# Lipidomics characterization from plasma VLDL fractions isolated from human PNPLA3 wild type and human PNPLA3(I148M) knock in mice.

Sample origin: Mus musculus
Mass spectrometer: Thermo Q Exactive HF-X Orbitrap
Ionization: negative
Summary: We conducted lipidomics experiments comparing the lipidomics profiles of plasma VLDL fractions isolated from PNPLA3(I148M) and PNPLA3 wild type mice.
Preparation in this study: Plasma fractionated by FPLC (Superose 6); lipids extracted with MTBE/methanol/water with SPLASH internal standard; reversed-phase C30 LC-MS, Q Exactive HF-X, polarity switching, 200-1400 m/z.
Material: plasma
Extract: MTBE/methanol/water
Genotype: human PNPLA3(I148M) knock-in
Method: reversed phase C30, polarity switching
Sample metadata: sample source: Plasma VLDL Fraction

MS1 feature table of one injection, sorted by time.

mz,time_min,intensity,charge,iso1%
542.486,21.57,1.2e5,-,-
456.898,21.60,9.4e4,-,-
570.517,21.60,9.2e4,-,-
688.959,21.61,3.0e5,-,-
248.949,21.64,2.7e5,-,-
724.690,21.64,1.4e5,-,-
514.455,21.64,1.2e5,-,-
681.641,21.64,8.4e4,-,-
219.098,21.64,8.3e4,-,-
248.940,21.65,3.4e5,-,-
229.937,21.65,8.6e4,-,-
247.094,21.65,8.3e4,-,-
556.872,21.67,9.0e4,-,-
204.970,21.68,2.6e5,-,-
653.609,21.68,1.3e5,-,-
358.085,21.68,1.2e5,-,-
376.904,21.68,1.0e5,-,-
249.002,21.70,2.8e5,-,-
333.939,21.70,2.5e5,-,-
446.906,21.70,2.4e5,-,-
399.960,21.70,2.4e5,-,-
362.942,21.70,1.7e5,-,-
224.968,21.70,1.7e5,-,-
510.882,21.70,1.7e5,-,-
535.935,21.70,1.6e5,-,-
514.894,21.70,1.5e5,-,-
265.951,21.70,1.2e5,-,-
402.885,21.70,1.2e5,-,-
552.545,21.70,1.2e5,-,-
267.010,21.70,9.2e4,-,-
365.135,21.70,8.7e4,-,-
490.859,21.70,8.5e4,-,-
637.617,21.70,8.3e4,-,-
248.888,21.70,8.1e4,-,-
330.113,21.71,3.8e5,-,-
374.907,21.71,3.4e5,-,-
396.892,21.71,3.1e5,-,-
378.919,21.71,3.1e5,-,-
310.931,21.71,2.9e5,-,-
467.948,21.71,2.7e5,-,-
238.932,21.71,2.7e5,-,-
264.934,21.71,2.6e5,-,-
285.967,21.71,2.5e5,-,-
212.988,21.71,2.3e5,-,-
413.091,21.71,2.3e5,-,-
321.944,21.71,1.9e5,-,-
253.089,21.71,1.7e5,-,-
343.926,21.71,1.6e5,-,-
286.027,21.71,1.5e5,-,-
400.910,21.71,1.5e5,-,-
735.725,21.71,1.4e5,-,-
582.882,21.71,1.3e5,-,-
334.998,21.71,1.3e5,-,-
557.918,21.71,1.2e5,-,-
334.898,21.71,1.2e5,-,-
524.513,21.71,1.1e5,-,-
507.876,21.71,1.1e5,-,-
470.973,21.71,1.1e5,-,-
727.601,21.71,1.1e5,-,-
304.127,21.71,1.1e5,-,-
341.159,21.71,1.1e5,-,-
835.812,21.71,1.0e5,-,-
1029.875,21.71,1.0e5,-,-
733.745,21.71,9.7e4,-,-
240.929,21.71,9.5e4,-,-
414.985,21.71,9.4e4,-,-
440.420,21.71,9.3e4,-,-
202.918,21.71,9.0e4,-,-
361.148,21.71,8.8e4,-,-
389.932,21.71,8.3e4,-,-
299.148,21.71,8.0e4,-,-
509.494,21.73,3.3e5,-,-
651.632,21.73,3.2e5,1,45
649.652,21.73,2.6e5,-,-
385.940,21.73,2.6e5,-,-
579.573,21.73,2.4e5,1,48
707.693,21.73,2.4e5,1,31
569.514,21.73,2.3e5,-,-
483.443,21.73,2.3e5,-,-
344.091,21.73,2.2e5,-,-
595.568,21.73,2.0e5,-,-
421.943,21.73,1.9e5,-,-
539.506,21.73,1.8e5,-,-
225.897,21.73,1.8e5,-,-
329.159,21.73,1.7e5,-,-
279.010,21.73,1.7e5,-,-
342.054,21.73,1.7e5,-,-
308.916,21.73,1.6e5,-,-
594.592,21.73,1.5e5,-,-
624.602,21.73,1.5e5,-,-
327.093,21.73,1.5e5,-,-
680.666,21.73,1.3e5,-,-
486.952,21.73,1.3e5,-,-
372.127,21.73,1.3e5,-,-
705.714,21.73,1.3e5,-,-
400.109,21.73,1.2e5,-,-
581.554,21.73,1.2e5,-,-
553.503,21.73,1.2e5,-,-
536.885,21.73,1.1e5,-,-
468.898,21.73,1.1e5,-,-
466.945,21.73,1.1e5,-,-
315.143,21.73,1.1e5,-,-
691.698,21.73,1.1e5,-,-
538.530,21.73,1.1e5,-,-
557.503,21.73,9.5e4,-,-
238.008,21.73,9.0e4,-,-
480.960,21.73,8.7e4,-,-
323.036,21.73,8.4e4,-,-
329.071,21.73,8.2e4,-,-
607.605,21.74,3.8e5,-,-
1027.868,21.74,2.8e5,-,-
346.998,21.74,2.8e5,-,-
442.895,21.74,2.7e5,-,-
536.864,21.74,2.3e5,-,-
511.474,21.74,2.2e5,-,-
521.915,21.74,2.0e5,-,-
332.923,21.74,1.5e5,-,-
401.926,21.74,1.3e5,-,-
489.930,21.74,1.2e5,-,-
276.104,21.74,1.2e5,-,-
399.150,21.74,1.0e5,-,-
383.354,21.74,9.5e4,-,-
426.405,21.74,9.5e4,-,-
566.560,21.74,9.2e4,-,-
1011.873,21.74,8.8e4,-,-
710.650,21.74,8.7e4,-,-
201.113,21.74,8.5e4,-,-
282.087,21.74,8.2e4,-,-
454.436,21.76,1.2e5,-,-
525.471,21.76,1.2e5,-,-
294.098,21.76,1.1e5,-,-
280.931,21.76,1.0e5,-,-
598.549,21.76,9.2e4,-,-
737.582,21.76,9.1e4,-,-
505.904,21.76,8.8e4,-,-
274.977,21.76,8.6e4,-,-
298.116,21.76,8.5e4,-,-
513.452,21.77,3.1e5,-,-
550.880,21.77,2.0e5,-,-
471.405,21.77,1.6e5,-,-
514.922,21.77,1.4e5,-,-
248.730,21.77,1.3e5,-,-
779.750,21.77,1.3e5,-,-
303.132,21.77,1.2e5,-,-
458.895,21.77,1.2e5,-,-
542.856,21.77,1.1e5,-,-
751.718,21.79,1.7e5,1,74
428.964,21.79,1.7e5,-,-
262.990,21.79,1.1e5,-,-
681.641,21.79,8.7e4,-,-
492.856,21.80,1.2e5,-,-
250.160,21.80,1.1e5,-,-
719.588,21.80,8.3e4,-,-
584.533,21.82,2.9e5,1,28
772.959,21.82,2.0e5,-,-
221.154,21.82,1.1e5,-,-
248.945,21.83,3.9e5,-,-
485.421,21.83,3.1e5,-,-
723.687,21.83,2.9e5,-,-
654.613,21.83,7.9e4,-,-
500.440,21.85,3.1e5,-,-
690.956,21.85,1.9e5,-,-
570.518,21.85,1.3e5,-,-
807.781,21.85,1.3e5,-,-
456.898,21.85,1.2e5,-,-
814.601,21.85,1.2e5,-,-
249.150,21.85,1.2e5,-,-
300.976,21.85,1.1e5,-,-
588.836,21.85,9.7e4,-,-
247.094,21.85,9.6e4,-,-
597.546,21.86,2.0e5,-,-
594.964,21.86,1.1e5,-,-
695.656,21.88,3.4e5,1,57
640.596,21.88,2.7e5,-,-
625.577,21.88,1.5e5,-,-
780.754,21.88,8.6e4,-,-
538.861,21.89,2.6e5,-,-
736.586,21.89,1.5e5,-,-
747.618,21.90,3.8e5,-,-
551.542,21.90,2.6e5,-,-
224.965,21.90,2.0e5,-,-
376.904,21.90,1.5e5,-,-
733.745,21.90,1.3e5,-,-
650.656,21.90,1.2e5,-,-
708.697,21.90,1.2e5,-,-
227.093,21.90,1.1e5,-,-
580.577,21.90,1.1e5,-,-
374.907,21.92,3.5e5,-,-
314.109,21.92,3.1e5,-,-
308.916,21.92,2.9e5,-,-
212.988,21.92,2.8e5,-,-
285.968,21.92,2.7e5,-,-
321.944,21.92,2.5e5,-,-
240.929,21.92,2.3e5,-,-
286.027,21.92,1.8e5,-,-
691.699,21.92,1.6e5,-,-
291.087,21.92,1.5e5,-,-
293.103,21.92,1.4e5,-,-
525.471,21.92,1.4e5,-,-
454.436,21.92,1.4e5,-,-
345.103,21.92,1.3e5,-,-
246.978,21.92,1.3e5,-,-
384.949,21.92,1.1e5,-,-
665.648,21.92,1.1e5,-,-
744.599,21.92,1.1e5,-,-
407.146,21.92,1.1e5,-,-
387.115,21.92,9.5e4,-,-
719.730,21.92,8.1e4,-,-
270.906,21.92,8.1e4,-,-
237.076,21.93,3.2e5,-,-
402.885,21.93,3.0e5,-,-
258.121,21.93,1.7e5,-,-
406.882,21.93,1.3e5,-,-
282.087,21.93,1.2e5,-,-
286.057,21.93,1.1e5,-,-
566.561,21.93,1.1e5,-,-
228.964,21.93,1.0e5,-,-
202.929,21.93,1.0e5,-,-
403.159,21.93,1.0e5,-,-
427.157,21.93,9.2e4,-,-
227.078,21.93,9.0e4,-,-
257.126,21.95,3.9e5,-,-
301.116,21.95,3.5e5,-,-
248.941,21.95,3.2e5,-,-
404.930,21.95,2.5e5,-,-
225.897,21.95,2.4e5,-,-
241.095,21.95,2.3e5,-,-
303.132,21.95,2.2e5,-,-
273.121,21.95,2.0e5,-,-
303.914,21.95,2.0e5,-,-
304.127,21.95,1.8e5,-,-
398.887,21.95,1.8e5,-,-
255.110,21.95,1.7e5,-,-
232.094,21.95,1.6e5,-,-
355.124,21.95,1.5e5,-,-
468.898,21.95,1.5e5,-,-
375.164,21.95,1.3e5,-,-
259.105,21.95,1.3e5,-,-
298.116,21.95,1.2e5,-,-
260.916,21.95,1.1e5,-,-
279.121,21.95,1.1e5,-,-
239.903,21.95,1.1e5,-,-
250.160,21.95,9.2e4,-,-
294.954,21.96,3.6e5,-,-
362.942,21.96,3.4e5,-,-
371.902,21.96,3.1e5,-,-
341.108,21.96,2.5e5,-,-
336.942,21.96,2.4e5,-,-
404.882,21.96,2.4e5,-,-
402.985,21.96,2.3e5,-,-
286.116,21.96,2.2e5,-,-
266.911,21.96,1.8e5,-,-
239.950,21.96,1.8e5,-,-
290.111,21.96,1.8e5,-,-
236.930,21.96,1.8e5,-,-
372.126,21.96,1.7e5,-,-
213.099,21.96,1.7e5,-,-
219.110,21.96,1.6e5,-,-
285.909,21.96,1.5e5,-,-
246.121,21.96,1.5e5,-,-
224.969,21.96,1.4e5,-,-
200.919,21.96,1.3e5,-,-
393.894,21.96,1.3e5,-,-
227.115,21.96,1.3e5,-,-
361.148,21.96,1.2e5,-,-
209.927,21.96,1.2e5,-,-
351.119,21.96,9.6e4,-,-
216.112,21.96,9.3e4,-,-
231.110,21.98,3.3e5,-,-
249.002,21.98,2.8e5,-,-
334.998,21.98,2.7e5,-,-
244.107,21.98,2.7e5,-,-
327.093,21.98,2.2e5,-,-
227.028,21.98,2.0e5,-,-
332.922,21.98,1.9e5,-,-
212.911,21.98,1.7e5,-,-
341.159,21.98,1.7e5,-,-
300.132,21.98,1.3e5,-,-
397.890,21.98,1.2e5,-,-
268.908,21.98,1.1e5,-,-
248.828,21.98,1.1e5,-,-
214.083,21.98,9.0e4,-,-
247.794,21.98,8.9e4,-,-
223.979,21.98,8.6e4,-,-
301.077,21.99,2.2e5,-,-
208.049,21.99,2.1e5,-,-
334.898,21.99,1.8e5,-,-
386.130,21.99,1.8e5,-,-
357.231,21.99,1.6e5,-,-
328.904,21.99,1.5e5,-,-
503.883,21.99,1.2e5,-,-
317.966,21.99,1.2e5,-,-
297.082,21.99,1.1e5,-,-
363.004,21.99,1.1e5,-,-
710.651,21.99,1.1e5,-,-
399.150,21.99,1.0e5,-,-
344.119,21.99,9.6e4,-,-
280.083,21.99,8.9e4,-,-
300.082,22.01,3.9e5,-,-
267.010,22.01,3.0e5,-,-
399.960,22.01,2.6e5,-,-
279.010,22.01,2.3e5,-,-
400.910,22.01,1.7e5,-,-
295.016,22.01,1.4e5,-,-
383.119,22.01,1.4e5,-,-
356.145,22.01,1.3e5,-,-
371.169,22.01,1.3e5,-,-
429.136,22.01,1.2e5,-,-
384.114,22.01,1.2e5,-,-
430.929,22.01,1.0e5,-,-
229.937,22.01,9.7e4,-,-
321.133,22.01,7.8e4,-,-
346.998,22.02,3.4e5,-,-
593.589,22.02,3.4e5,1,27
428.102,22.02,2.4e5,-,-
456.961,22.02,2.2e5,-,-
439.889,22.02,2.1e5,-,-
333.939,22.02,1.8e5,-,-
496.482,22.02,1.8e5,-,-
636.640,22.02,1.6e5,-,-
608.608,22.02,1.5e5,-,-
705.715,22.02,1.4e5,-,-
470.973,22.02,1.4e5,-,-
637.616,22.02,1.3e5,-,-
383.353,22.02,1.1e5,-,-
524.513,22.02,1.1e5,-,-
471.147,22.02,9.2e4,-,-
484.447,22.02,8.5e4,-,-
537.526,22.03,3.5e5,1,30
623.599,22.03,2.3e5,1,46
236.106,22.03,1.5e5,-,-
500.907,22.03,1.3e5,-,-
489.930,22.03,8.7e4,-,-
770.962,22.05,2.8e5,-,-
735.583,22.05,2.8e5,-,-
535.936,22.05,1.3e5,-,-
585.534,22.05,9.8e4,-,-
518.916,22.06,3.0e5,-,-
248.949,22.06,2.6e5,-,-
248.945,22.06,2.3e5,-,-
569.515,22.06,2.3e5,-,-
249.150,22.06,1.2e5,-,-
536.885,22.06,9.5e4,-,-
598.548,22.06,9.2e4,-,-
504.901,22.08,3.3e5,-,-
484.955,22.08,1.5e5,-,-
458.895,22.08,1.3e5,-,-
522.912,22.08,1.0e5,-,-
548.884,22.08,8.8e4,-,-
472.912,22.08,7.8e4,-,-
612.564,22.09,3.2e5,-,-
723.688,22.09,2.8e5,-,-
751.718,22.09,2.7e5,-,-
209.154,22.09,2.5e5,-,-
403.093,22.09,1.7e5,-,-
224.969,22.09,1.6e5,-,-
1029.874,22.09,9.8e4,-,-
492.856,22.09,8.3e4,-,-
667.625,22.11,4.0e5,-,-
470.940,22.11,2.3e5,-,-
772.959,22.11,2.0e5,-,-
514.922,22.11,1.2e5,-,-
891.876,22.11,1.1e5,-,-
358.086,22.11,9.8e4,-,-
457.389,22.12,2.3e5,-,-
835.813,22.14,1.2e5,-,-
586.838,22.14,1.1e5,-,-
578.870,22.14,1.0e5,-,-
508.894,22.14,9.2e4,-,-
613.567,22.14,9.0e4,-,-
1011.872,22.14,8.1e4,-,-
779.750,22.15,1.7e5,-,-
807.780,22.15,1.4e5,1,55
544.967,22.15,8.1e4,-,-
752.722,22.17,1.4e5,-,-
863.845,22.17,1.1e5,-,-
556.502,22.18,3.9e5,-,-
690.956,22.18,2.3e5,-,-
797.604,22.18,1.5e5,1,59
570.517,22.18,1.2e5,-,-
249.006,22.20,3.4e5,-,-
500.439,22.20,3.0e5,-,-
543.028,22.20,2.5e5,-,-
813.599,22.20,2.0e5,1,65
486.424,22.20,1.2e5,-,-
529.472,22.20,1.0e5,-,-
771.964,22.20,9.0e4,-,-
695.657,22.21,3.1e5,1,60
541.483,22.21,3.1e5,1,42
466.945,22.21,9.8e4,-,-
556.872,22.21,8.0e4,-,-
688.959,22.22,2.9e5,-,-
625.577,22.22,1.8e5,-,-
653.609,22.22,1.5e5,-,-
507.208,22.22,1.4e5,-,-
588.836,22.22,1.4e5,-,-
514.455,22.22,1.2e5,-,-
668.628,22.24,2.6e5,-,-
249.117,22.24,1.1e5,-,-
249.023,22.24,1.0e5,-,-
